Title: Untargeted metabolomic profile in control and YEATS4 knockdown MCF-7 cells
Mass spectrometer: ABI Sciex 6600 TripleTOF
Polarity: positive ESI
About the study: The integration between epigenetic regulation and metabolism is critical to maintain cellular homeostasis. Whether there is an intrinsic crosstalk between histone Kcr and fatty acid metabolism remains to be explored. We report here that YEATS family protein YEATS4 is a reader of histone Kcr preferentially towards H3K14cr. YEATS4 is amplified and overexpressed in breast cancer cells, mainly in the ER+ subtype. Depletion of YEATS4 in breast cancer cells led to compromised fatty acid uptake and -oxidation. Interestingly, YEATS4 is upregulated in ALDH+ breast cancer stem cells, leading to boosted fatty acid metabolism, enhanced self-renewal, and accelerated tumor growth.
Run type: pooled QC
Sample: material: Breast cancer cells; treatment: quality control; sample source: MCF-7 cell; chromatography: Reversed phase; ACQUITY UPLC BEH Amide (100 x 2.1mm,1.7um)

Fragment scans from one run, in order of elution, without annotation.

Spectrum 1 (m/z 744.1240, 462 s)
-----
    70.0690|9.06%
    136.0653|13.59%
    184.0868|9.06%
    206.0663|22.66%
    219.2008|4.53%
    230.0687|9.06%
    232.0940|13.59%
    367.1532|13.59%
    369.8078|9.06%
    428.0648|18.13%
    472.9498|9.06%
    490.0179|9.06%
    508.0122|18.13%
    524.0830|49.19%
    536.1750|9.06%
    548.6386|9.06%
    588.7900|9.06%
    604.0559|26.22%
    622.0665|100.00%
    629.1706|9.06%
    646.1586|18.13%
    744.1223|18.13%
-----

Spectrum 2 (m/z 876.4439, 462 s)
-----
    66.0863|0.53%
    184.0849|1.60%
    197.1372|1.07%
    204.0940|1.07%
    293.2102|1.07%
    367.1559|2.14%
    545.0170|1.07%
    583.4075|1.07%
    594.3719|1.07%
    607.3591|1.07%
    649.9114|0.53%
    650.5959|0.53%
    653.8477|0.53%
    656.1928|0.53%
    667.3205|1.07%
    744.1262|1.07%
    838.4492|1.07%
    858.4502|2.14%
    859.4222|4.66%
    867.9427|1.07%
    873.7365|1.07%
    876.4471|100.00%
-----

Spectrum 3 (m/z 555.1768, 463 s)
-----
    61.0474|11.29%
    110.0730|11.29%
    180.8860|11.29%
    184.0811|11.29%
    186.0311|11.29%
    199.1451|11.29%
    206.0663|11.29%
    211.0263|11.29%
    231.0546|56.45%
    235.0214|11.29%
    240.7764|11.29%
    240.9313|11.29%
    241.1276|11.29%
    241.8527|22.58%
    243.9554|22.58%
    244.1508|22.58%
    297.0829|100.00%
    327.1692|22.58%
    409.1119|22.58%
    426.1305|33.86%
    480.1379|22.58%
    555.1791|45.17%
-----

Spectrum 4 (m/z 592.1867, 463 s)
-----
    184.0754|100.00%
    222.0334|25.00%
    281.7045|25.00%
    286.9225|25.00%
    297.0902|50.00%
    337.6796|25.00%
    350.0422|50.00%
    367.1532|25.00%
    409.1233|75.00%
    431.8181|21.42%
    431.9904|21.42%
    433.2415|21.42%
    434.8899|21.42%
    456.0163|25.00%
    457.0432|25.00%
    474.0140|50.00%
    497.5252|25.00%
    515.0845|50.00%
    530.4208|25.00%
    533.1139|100.00%
    574.1133|50.00%
    592.1811|100.00%
-----

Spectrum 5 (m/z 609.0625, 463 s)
-----
    145.1378|8.57%
    179.0459|4.28%
    180.9257|4.28%
    184.0773|100.00%
    185.0835|21.42%
    186.0752|12.85%
    201.9254|4.28%
    204.0799|4.28%
    205.0950|4.28%
    211.0304|4.28%
    211.7517|4.28%
    254.0832|17.14%
    270.0825|8.57%
    339.0705|8.57%
    340.0779|8.57%
    367.1479|8.57%
    462.0957|12.85%
    468.0754|8.57%
    511.0799|8.57%
    531.9950|8.57%
    549.9825|8.57%
    598.2808|8.57%
-----

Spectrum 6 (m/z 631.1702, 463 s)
-----
    173.8767|12.73%
    184.0792|38.18%
    185.0835|12.73%
    186.0829|25.46%
    188.8924|25.46%
    193.0504|12.73%
    206.0663|100.00%
    207.0641|12.73%
    208.0663|25.46%
    209.0466|12.73%
    240.8113|12.73%
    250.0580|12.73%
    252.9711|12.73%
    258.9292|12.73%
    266.0329|12.73%
    266.1865|12.73%
    268.8322|12.73%
    271.1668|12.73%
    320.6739|25.46%
    367.1532|25.46%
    468.2305|25.46%
    533.1042|25.46%
-----

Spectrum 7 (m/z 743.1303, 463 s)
-----
    120.0796|31.35%
    129.1059|15.67%
    133.1322|15.67%
    136.0375|15.67%
    142.0476|15.67%
    153.9081|31.35%
    167.0567|15.67%
    184.0811|47.02%
    198.8616|15.67%
    206.0481|15.67%
    261.1093|15.67%
    262.1686|15.67%
    342.8592|15.67%
    345.3985|15.67%
    346.0884|15.67%
    348.0573|15.67%
    362.1616|15.67%
    367.1586|31.35%
    375.1756|15.67%
    403.0571|15.67%
    547.0498|31.35%
    645.1443|100.00%
-----

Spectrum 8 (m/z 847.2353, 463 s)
-----
    70.0678|10.48%
    86.0949|6.99%
    136.0768|6.99%
    173.1861|3.49%
    184.0811|100.00%
    193.9927|3.49%
    196.8532|3.49%
    222.0355|3.49%
    230.0943|3.49%
    241.1931|3.49%
    367.1532|13.98%
    424.1195|20.47%
    425.7244|3.49%
    427.2045|3.49%
    448.4611|3.49%
    450.8720|3.49%
    651.1445|6.99%
    725.1683|10.48%
    727.9336|6.99%
    806.0385|6.99%
    817.1969|6.99%
    831.4361|6.99%
-----

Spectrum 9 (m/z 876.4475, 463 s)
-----
    70.0690|2.18%
    136.0850|1.45%
    184.0792|1.45%
    221.1046|0.73%
    254.1280|0.73%
    257.1458|0.73%
    269.1180|0.73%
    273.7464|0.73%
    280.9219|0.73%
    289.7408|0.73%
    305.8033|0.73%
    309.8125|0.73%
    309.9560|1.45%
    367.1613|1.45%
    381.2513|1.45%
    401.3829|0.73%
    452.3982|1.45%
    847.2540|1.45%
    847.4504|1.45%
    858.4337|2.18%
    859.4181|4.74%
    876.4429|100.00%
-----

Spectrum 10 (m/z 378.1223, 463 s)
-----
    70.0665|19.81%
    84.0468|30.20%
    86.0974|30.20%
    88.0395|19.81%
    102.0574|30.20%
    104.1078|52.83%
    130.0560|19.81%
    134.0498|39.62%
    135.0866|39.62%
    136.0652|39.62%
    146.9890|19.81%
    155.0870|19.81%
    178.9762|19.81%
    179.1153|19.81%
    181.0711|30.20%
    184.0771|100.00%
    185.0603|30.20%
    199.0834|39.62%
    206.0640|39.62%
    217.0875|50.00%
    227.0769|19.81%
    342.9057|39.62%
-----

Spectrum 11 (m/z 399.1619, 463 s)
-----
    56.0512|4.27%
    61.0121|4.27%
    69.0363|2.14%
    71.0878|2.14%
    74.0664|2.14%
    84.0468|4.27%
    97.0296|41.92%
    100.0808|4.27%
    102.0560|42.02%
    111.0437|3.26%
    124.8899|2.14%
    136.0668|75.29%
    145.0361|3.26%
    146.9822|2.14%
    163.0466|5.39%
    184.0790|5.39%
    186.0827|2.14%
    244.0561|10.48%
    250.1022|100.00%
    264.1083|3.26%
    298.1105|9.26%
    324.0167|2.14%
-----

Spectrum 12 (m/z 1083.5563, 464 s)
-----
    136.0668|4.65%
    184.0809|6.10%
    217.0896|4.65%
    364.1403|13.09%
    365.1574|4.65%
    367.1447|4.65%
    493.2081|4.65%
    624.2549|7.70%
    752.3596|10.03%
    753.3583|4.65%
    865.4758|4.65%
    866.4312|6.10%
    957.4969|4.65%
    958.0189|14.69%
    958.5148|6.10%
    1022.0316|7.70%
    1022.5258|29.93%
    1023.0338|16.28%
    1066.0494|23.11%
    1066.5634|6.10%
    1075.0482|100.00%
    1075.5552|44.63%
-----

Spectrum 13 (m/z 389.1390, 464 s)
-----
    71.0724|2.48%
    84.0829|3.72%
    86.0987|9.33%
    96.0451|2.48%
    104.1106|36.45%
    110.0729|2.48%
    122.0743|6.20%
    128.0779|14.11%
    129.0611|2.48%
    130.0929|4.96%
    146.9839|37.70%
    147.1202|2.48%
    152.0584|18.79%
    170.0634|2.48%
    184.0828|3.72%
    206.0660|100.00%
    209.1317|2.48%
    218.0390|2.48%
    225.1327|7.21%
    255.1391|3.72%
    268.0467|6.20%
    273.1627|3.72%
-----

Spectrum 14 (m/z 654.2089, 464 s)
-----
    70.0677|7.47%
    104.1135|11.21%
    130.0496|7.47%
    146.9839|7.47%
    171.0821|14.94%
    184.0828|11.21%
    206.0640|21.35%
    225.1285|7.47%
    231.0501|7.47%
    245.0693|7.47%
    273.1534|7.47%
    338.6587|7.47%
    355.0899|11.21%
    421.1057|7.47%
    433.1035|7.47%
    484.1366|11.21%
    525.1575|32.74%
    550.1433|11.21%
    562.1541|11.21%
    636.2044|11.21%
    637.1796|21.89%
    654.2063|100.00%
-----

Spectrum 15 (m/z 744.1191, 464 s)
-----
    70.0642|50.15%
    86.0948|13.00%
    136.0684|26.00%
    184.0809|13.00%
    232.0959|19.51%
    267.2121|13.00%
    273.2626|13.00%
    298.1809|13.00%
    355.0899|13.00%
    356.1738|13.00%
    367.1636|13.00%
    410.0443|13.00%
    428.0584|26.00%
    429.1233|13.00%
    444.0963|13.00%
    490.0048|19.51%
    508.0148|48.61%
    524.0792|26.00%
    548.6346|13.00%
    604.0380|100.00%
    622.0762|87.94%
    654.2063|19.51%
-----

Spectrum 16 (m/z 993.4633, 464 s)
-----
    58.0575|66.67%
    70.0630|66.67%
    74.0677|66.67%
    129.0706|66.67%
    184.0828|66.67%
    217.1206|66.67%
    286.1276|66.67%
    298.1809|66.67%
    316.2045|66.67%
    353.1857|66.67%
    367.1528|100.00%
    409.1456|66.67%
    415.2200|66.67%
    468.2999|66.67%
    552.3310|66.67%
    604.0414|66.67%
    622.0482|66.67%
    622.6617|66.67%
    694.3849|66.67%
    722.3129|66.67%
    723.4011|66.67%
    769.0890|66.67%
-----

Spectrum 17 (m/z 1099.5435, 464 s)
-----
    70.0677|10.94%
    123.1371|10.94%
    184.0790|21.88%
    195.7837|10.94%
    209.9821|10.94%
    257.7114|10.94%
    276.9432|10.94%
    321.7616|10.94%
    367.1582|16.41%
    424.1132|10.94%
    458.3987|10.94%
    508.1700|5.47%
    513.3217|5.47%
    525.5956|10.94%
    685.1317|10.94%
    828.1924|10.94%
    932.3848|10.94%
    993.3599|10.94%
    999.2552|10.94%
    1005.9168|10.94%
    1020.1005|10.94%
    1099.5343|100.00%
-----

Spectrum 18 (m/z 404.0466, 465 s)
-----
    85.0872|4.53%
    86.1001|4.53%
    97.0298|4.53%
    104.1151|4.53%
    112.0562|100.00%
    163.1652|2.27%
    165.0321|2.27%
    175.0220|4.53%
    178.0807|2.27%
    184.0830|9.06%
    185.0874|2.27%
    186.1692|2.27%
    186.8621|4.53%
    191.9098|2.27%
    196.0850|2.27%
    206.0603|4.53%
    226.1062|4.53%
    226.7554|4.53%
    226.8993|4.53%
    281.0633|4.53%
    324.2930|4.53%
    337.9406|4.53%
-----

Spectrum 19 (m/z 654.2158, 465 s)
-----
    130.0546|1.88%
    171.0805|12.12%
    177.0432|4.05%
    184.0830|2.34%
    355.0850|9.41%
    358.0732|2.68%
    381.1059|3.72%
    421.1004|4.79%
    433.0953|2.58%
    459.1157|2.51%
    484.1403|7.73%
    487.1227|4.12%
    508.1422|3.72%
    525.1678|33.45%
    534.1496|3.11%
    550.1605|4.52%
    562.1548|12.36%
    595.1774|2.34%
    619.1781|2.88%
    636.1946|5.66%
    637.1840|16.08%
    654.2108|100.00%
-----

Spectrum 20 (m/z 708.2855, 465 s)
-----
    70.0655|8.97%
    84.0469|8.97%
    104.1079|13.46%
    126.0582|13.46%
    138.0578|8.97%
    163.0683|8.97%
    168.0700|13.46%
    184.0830|17.94%
    186.0848|8.97%
    204.0940|100.00%
    222.1025|85.25%
    250.1070|8.97%
    366.1468|24.04%
    367.1506|22.44%
    384.1628|45.19%
    525.1743|17.94%
    528.2125|17.94%
    546.2252|31.42%
    562.1581|13.46%
    610.0914|13.46%
    654.2251|43.58%
    690.2516|17.94%
-----

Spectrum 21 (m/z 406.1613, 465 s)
-----
    84.0469|27.44%
    86.0975|3.26%
    98.0318|3.26%
    102.0561|17.29%
    105.1170|3.26%
    112.0532|3.26%
    130.0562|55.27%
    148.0663|100.00%
    168.0719|8.99%
    184.0811|17.98%
    196.0673|8.92%
    206.0683|3.26%
    213.0852|3.26%
    214.0792|22.86%
    223.0334|3.26%
    231.1017|3.26%
    241.0971|4.88%
    242.0779|4.88%
    259.1057|6.51%
    260.0838|14.18%
    277.1143|20.00%
    343.1352|3.26%
-----

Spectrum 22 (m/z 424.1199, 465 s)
-----
    84.0495|6.95%
    97.0325|6.95%
    130.0530|20.97%
    140.0215|4.17%
    156.0126|14.82%
    162.0255|6.95%
    174.0324|14.75%
    175.0220|4.17%
    190.0163|4.17%
    192.0403|84.33%
    206.0683|16.87%
    214.0237|48.75%
    231.0525|6.95%
    232.0405|14.28%
    241.0338|17.72%
    258.0548|4.17%
    259.0468|100.00%
    260.0362|27.25%
    277.0558|10.91%
    278.0392|5.55%
    295.0710|19.58%
    349.0832|18.25%
-----

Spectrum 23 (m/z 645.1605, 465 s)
-----
    51.9703|5.07%
    64.0954|5.07%
    72.0831|5.07%
    179.0554|7.60%
    181.0656|5.07%
    184.0792|7.60%
    187.0658|5.07%
    209.0101|7.60%
    214.0155|5.07%
    222.0355|5.07%
    223.0859|5.07%
    231.0525|12.67%
    245.0718|5.07%
    256.1012|5.07%
    259.0468|10.13%
    387.0605|81.05%
    441.0782|19.90%
    498.0865|13.39%
    516.1058|89.40%
    570.1199|27.73%
    627.1559|20.75%
    645.1623|100.00%
-----

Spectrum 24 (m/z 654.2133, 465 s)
-----
    171.0860|7.29%
    177.0376|3.68%
    231.0482|2.10%
    355.0824|6.00%
    381.1004|3.92%
    409.1035|1.68%
    421.1033|4.71%
    433.1040|2.10%
    484.1434|6.59%
    487.1072|2.92%
    508.1390|5.62%
    516.1185|1.68%
    525.1678|28.10%
    534.1658|2.20%
    550.1440|5.33%
    562.1448|10.67%
    595.1671|1.68%
    619.1746|4.46%
    636.1875|5.26%
    637.1910|13.21%
    645.1409|1.68%
    654.2144|100.00%
-----

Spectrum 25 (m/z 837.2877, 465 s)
-----
    70.0678|9.11%
    72.0807|4.56%
    75.0738|4.56%
    78.9560|4.56%
    151.9442|4.56%
    157.1011|4.56%
    159.0944|4.56%
    184.0811|100.00%
    192.1435|4.56%
    282.1954|4.56%
    294.0074|4.56%
    355.0850|6.84%
    358.0599|4.56%
    403.0938|4.56%
    477.9817|4.56%
    517.2718|4.56%
    525.1711|9.11%
    562.1481|6.84%
    637.1875|6.84%
    654.2072|30.05%
    820.2773|6.84%
    837.2859|72.90%
-----

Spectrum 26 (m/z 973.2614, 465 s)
-----
    70.0643|11.87%
    136.0801|23.73%
    184.0849|23.73%
    227.1195|11.87%
    229.1488|11.87%
    367.1613|17.80%
    436.1482|11.87%
    542.0846|11.87%
    574.0931|11.87%
    577.6309|11.87%
    610.0081|11.87%
    623.5255|11.87%
    628.0255|11.87%
    649.1307|23.73%
    666.1593|85.30%
    681.3672|11.87%
    826.7381|11.87%
    834.4742|11.87%
    837.2818|11.87%
    863.4481|11.87%
    938.2399|11.87%
    956.2375|100.00%
-----

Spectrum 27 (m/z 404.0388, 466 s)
-----
    97.0353|5.82%
    112.0547|100.00%
    184.0887|5.82%
-----

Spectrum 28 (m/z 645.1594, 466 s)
-----
    52.9628|3.54%
    120.0827|7.08%
    162.0201|7.08%
    179.0723|7.08%
    181.0675|7.08%
    184.0830|10.63%
    231.0589|7.08%
    256.0966|7.08%
    267.0034|7.08%
    288.0759|7.08%
    297.0200|7.08%
    367.1533|7.08%
    372.0544|7.08%
    387.0550|100.00%
    441.0693|30.52%
    498.1022|10.63%
    516.1089|94.92%
    552.1038|7.08%
    570.1232|29.35%
    582.1319|7.08%
    627.1489|28.49%
    645.1623|85.64%
-----

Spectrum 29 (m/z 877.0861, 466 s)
-----
    70.0666|100.00%
    72.0843|60.01%
    120.0858|39.99%
    136.0801|60.01%
    159.0944|60.01%
    171.1118|39.99%
    184.0830|60.01%
    199.1174|39.99%
    266.1613|39.99%
    284.1465|39.99%
    347.1690|39.99%
    356.1584|39.99%
    373.2101|39.99%
    387.0633|79.98%
    429.2258|60.01%
    441.0693|39.99%
    442.2359|39.99%
    491.2818|39.99%
    498.4379|39.99%
    516.1185|60.01%
    589.2880|60.01%
    645.1552|60.01%
-----

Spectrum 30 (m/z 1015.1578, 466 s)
-----
    85.0561|40.00%
    184.0811|60.02%
    325.0146|40.00%
    367.1667|40.00%
    528.2513|40.00%
    541.3029|40.00%
    568.6712|40.00%
    611.1367|40.00%
    838.4534|40.00%
    850.9397|40.00%
    852.5106|100.00%
    853.0031|100.00%
    853.5162|40.00%
    856.4708|40.00%
    877.2296|40.00%
    900.4705|40.00%
    923.3192|40.00%
    930.5460|80.01%
    931.0690|60.02%
    931.5408|40.00%
    934.4470|40.00%
    1006.9569|40.00%
-----
